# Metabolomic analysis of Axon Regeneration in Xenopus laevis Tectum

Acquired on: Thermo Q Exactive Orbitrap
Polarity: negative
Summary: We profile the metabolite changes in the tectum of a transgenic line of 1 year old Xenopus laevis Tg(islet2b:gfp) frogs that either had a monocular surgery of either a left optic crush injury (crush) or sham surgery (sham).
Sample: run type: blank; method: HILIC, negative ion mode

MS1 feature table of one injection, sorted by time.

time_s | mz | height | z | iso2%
735 | 94.9893 | 4.3e3 | - | -
735 | 218.9595 | 3.5e3 | - | -
735 | 178.9767 | 1.3e3 | - | -
735 | 90.9973 | 6.3e2 | - | -
735 | 142.9743 | 5.1e2 | - | -
736 | 190.9279 | 2.1e4 | - | -
736 | 174.9554 | 1.1e4 | - | -
736 | 188.9713 | 8.4e3 | - | -
736 | 127.0002 | 7.9e3 | - | -
736 | 184.8860 | 7.0e3 | - | -
736 | 248.9606 | 6.6e3 | - | -
736 | 135.9700 | 5.4e3 | - | -
736 | 194.9149 | 5.3e3 | - | -
736 | 186.8830 | 4.9e3 | - | -
736 | 164.9266 | 4.2e3 | - | -
736 | 194.9882 | 4.0e3 | - | -
736 | 128.8771 | 3.4e3 | - | -
736 | 190.8940 | 3.0e3 | - | -
736 | 157.8715 | 2.6e3 | - | -
736 | 204.7912 | 1.8e3 | - | -
736 | 174.8643 | 1.8e3 | - | -
736 | 256.9594 | 1.7e3 | - | -
736 | 157.8702 | 1.6e3 | - | -
736 | 238.8582 | 1.5e3 | - | -
736 | 211.9730 | 1.4e3 | - | -
736 | 135.0749 | 1.4e3 | - | -
736 | 249.9419 | 1.0e3 | - | -
736 | 215.8682 | 8.4e2 | - | -
736 | 170.8719 | 7.4e2 | - | -
736 | 240.8553 | 6.8e2 | - | -
736 | 145.9488 | 6.1e2 | - | -
736 | 993.3933 | 5.0e2 | - | -
738 | 204.9438 | 1.8e4 | - | -
738 | 166.8325 | 1.6e4 | 1 | -
738 | 180.8991 | 1.4e4 | - | -
738 | 180.9725 | 1.4e4 | - | -
738 | 172.8672 | 1.4e4 | - | -
738 | 286.0812 | 1.1e4 | 1 | -
738 | 136.8610 | 9.7e3 | - | -
738 | 255.8222 | 9.3e3 | - | -
738 | 214.1347 | 8.3e3 | 1 | -
738 | 193.8151 | 8.0e3 | - | -
738 | 186.1031 | 7.6e3 | - | -
738 | 200.1189 | 7.2e3 | - | -
738 | 155.8733 | 7.1e3 | - | -
738 | 148.0065 | 5.7e3 | - | -
738 | 146.9378 | 5.3e3 | - | -
738 | 188.8970 | 4.9e3 | - | -
738 | 212.9788 | 4.4e3 | - | -
738 | 126.8800 | 4.3e3 | - | -
738 | 173.0844 | 4.2e3 | - | -
738 | 209.8334 | 3.7e3 | - | -
738 | 129.9748 | 3.4e3 | - | -
738 | 316.9482 | 2.5e3 | - | -
738 | 160.9535 | 2.5e3 | - | -
738 | 159.8780 | 2.5e3 | - | -
738 | 298.0967 | 2.3e3 | - | -
738 | 144.9909 | 2.2e3 | - | -
738 | 305.9635 | 2.2e3 | - | -
738 | 270.0654 | 1.9e3 | - | -
738 | 68.9944 | 1.7e3 | - | -
738 | 134.8937 | 1.7e3 | - | -
738 | 126.9040 | 1.4e3 | - | -
738 | 157.8622 | 1.2e3 | - | -
738 | 87.7263 | 8.5e2 | - | -
738 | 345.1837 | 8.2e2 | - | -
738 | 362.9699 | 8.1e2 | - | -
738 | 238.0930 | 4.8e2 | - | -
738 | 634.7155 | 4.1e2 | - | -
740 | 257.8194 | 1.0e4 | - | -
740 | 128.9586 | 9.3e3 | - | -
740 | 189.9310 | 5.0e3 | - | -
740 | 258.9162 | 4.7e3 | - | -
740 | 182.8961 | 4.3e3 | - | -
740 | 203.9468 | 4.2e3 | - | -
740 | 140.9118 | 3.9e3 | - | -
740 | 123.9010 | 3.7e3 | - | -
740 | 196.8109 | 3.5e3 | - | -
740 | 185.8652 | 3.2e3 | - | -
740 | 383.1575 | 3.1e3 | - | -
740 | 162.9021 | 2.9e3 | - | -
740 | 272.9319 | 2.8e3 | - | -
740 | 284.0811 | 2.6e3 | - | -
740 | 206.0125 | 2.5e3 | - | -
740 | 182.0220 | 2.4e3 | - | -
740 | 196.9119 | 2.2e3 | - | -
740 | 188.9326 | 2.2e3 | - | -
740 | 231.0709 | 2.1e3 | - | -
740 | 168.9118 | 2.0e3 | - | -
740 | 230.0071 | 1.9e3 | - | -
740 | 206.7889 | 1.9e3 | - | -
740 | 391.1894 | 1.8e3 | - | -
740 | 154.8977 | 1.5e3 | - | -
740 | 257.0467 | 1.4e3 | - | -
740 | 178.8148 | 1.3e3 | - | -
740 | 214.8797 | 1.1e3 | - | -
740 | 240.0047 | 1.1e3 | - | -
740 | 176.8167 | 9.8e2 | - | -
740 | 91.0106 | 9.3e2 | - | -
740 | 789.5224 | 8.7e2 | - | -
